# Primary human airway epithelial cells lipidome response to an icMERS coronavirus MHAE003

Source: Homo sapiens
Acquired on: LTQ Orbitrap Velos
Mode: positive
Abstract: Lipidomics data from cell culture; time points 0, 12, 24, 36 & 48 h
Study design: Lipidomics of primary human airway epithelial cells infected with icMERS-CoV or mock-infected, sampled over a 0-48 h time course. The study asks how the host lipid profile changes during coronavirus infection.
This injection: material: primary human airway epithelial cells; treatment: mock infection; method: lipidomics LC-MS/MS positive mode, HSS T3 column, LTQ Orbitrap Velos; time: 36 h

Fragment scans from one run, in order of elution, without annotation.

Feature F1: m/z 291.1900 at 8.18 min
mz	norm. int.
273.1949	100
209.1240	59
274.1962	37
245.1173	20
235.1670	16
231.2004	15
255.2367	15
233.2069	14
149.1342	10
218.2227	10
249.1604	9
169.1346	9
189.0391	9
217.1455	8
234.0795	7
205.1099	6
123.1217	6
272.2498	6

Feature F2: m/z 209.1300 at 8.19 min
mz	norm. int.
191.1047	100
126.0646	90
153.0127	42
125.1247	29
181.1983	20
149.1654	20
151.1990	19
167.1513	17
135.0572	10
123.1200	9
192.1334	8
84.9883	7
121.0948	5
164.1159	3
108.0671	3
173.1169	2
140.0938	2
107.1022	2

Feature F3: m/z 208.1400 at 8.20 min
mz	norm. int.
180.2005	100
126.1551	98
191.1238	42
153.2003	40
123.0656	40
105.1154	40
135.1546	25
165.1743	20
181.2238	19
124.9755	18
163.1667	18
84.1003	16
148.0215	16
149.9742	14
204.0631	10
192.1439	10
57.0407	4

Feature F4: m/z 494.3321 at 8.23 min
mz	norm. int.
119.0708	100
376.3101	23
307.3006	22
460.4676	20
477.3574	10
476.3998	9
459.5208	5
381.4582	5
377.3254	5
419.3184	4
434.3242	3
474.6935	2
436.7069	2
475.6856	2
237.2506	2
467.1990	1
462.4827	1
354.3335	1

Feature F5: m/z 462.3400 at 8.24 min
mz	norm. int.
376.4212	100
444.2018	67
426.3496	24
445.3957	20
323.3802	15
418.3657	11
360.3269	10
402.4345	10
188.2334	9
377.2035	9
308.0253	9
417.4720	8
305.2827	8
435.3930	8
404.3936	8
361.2394	8
266.2148	7
363.3615	7

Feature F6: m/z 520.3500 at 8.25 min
mz	norm. int.
460.3566	100
503.3870	61
145.0266	56
502.3369	49
377.2533	35
144.1762	31
379.2493	28
378.2411	16
376.2982	13
504.3407	12
462.4228	11
457.3430	11
485.2055	11
488.4217	9
476.3293	7
458.3278	7
446.4006	7
408.3957	6

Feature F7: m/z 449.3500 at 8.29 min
mz	norm. int.
376.2589	100
449.3477	23
377.2621	11
404.2901	11
302.1750	1
181.0859	1
149.0585	1
293.1802	1

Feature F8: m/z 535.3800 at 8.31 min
mz	norm. int.
517.4437	100
376.3631	81
160.1507	14
142.1297	7
518.1122	5
503.4127	2
353.3144	1

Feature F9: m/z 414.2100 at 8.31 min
mz	norm. int.
397.3121	100
396.3336	62
369.2413	35
351.2744	33
379.3662	13
354.2623	13
311.3027	12
382.4555	12
333.3078	12
297.1791	12
195.1540	10
368.3285	10
378.3682	9
340.3352	8
292.2817	8
353.3671	8
267.2778	7
312.2614	7

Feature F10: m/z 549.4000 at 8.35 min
mz	norm. int.
531.4470	100
376.3053	59
174.0884	22
156.0705	12
532.2349	4
530.5490	3
377.2987	3

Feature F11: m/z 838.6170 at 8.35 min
mz	norm. int.
653.7701	100
778.6598	98
631.6765	94
821.8500	79
738.2109	75
208.0209	74
751.6235	74
820.6320	65
740.7866	58
818.6451	56
702.6199	51
617.3917	48
255.2884	42
775.7040	41
542.4523	38
643.6260	36
807.5359	34
580.1417	34

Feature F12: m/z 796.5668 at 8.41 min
mz	norm. int.
421.5116	100
778.6774	28
419.3868	25
710.5188	24
749.7024	23
405.3733	23
533.4259	23
401.2615	22
452.4203	19
767.2344	17
273.0892	17
459.1461	11
697.4325	10
618.5297	10
752.4305	10
420.4400	8
409.3896	8
481.4888	6
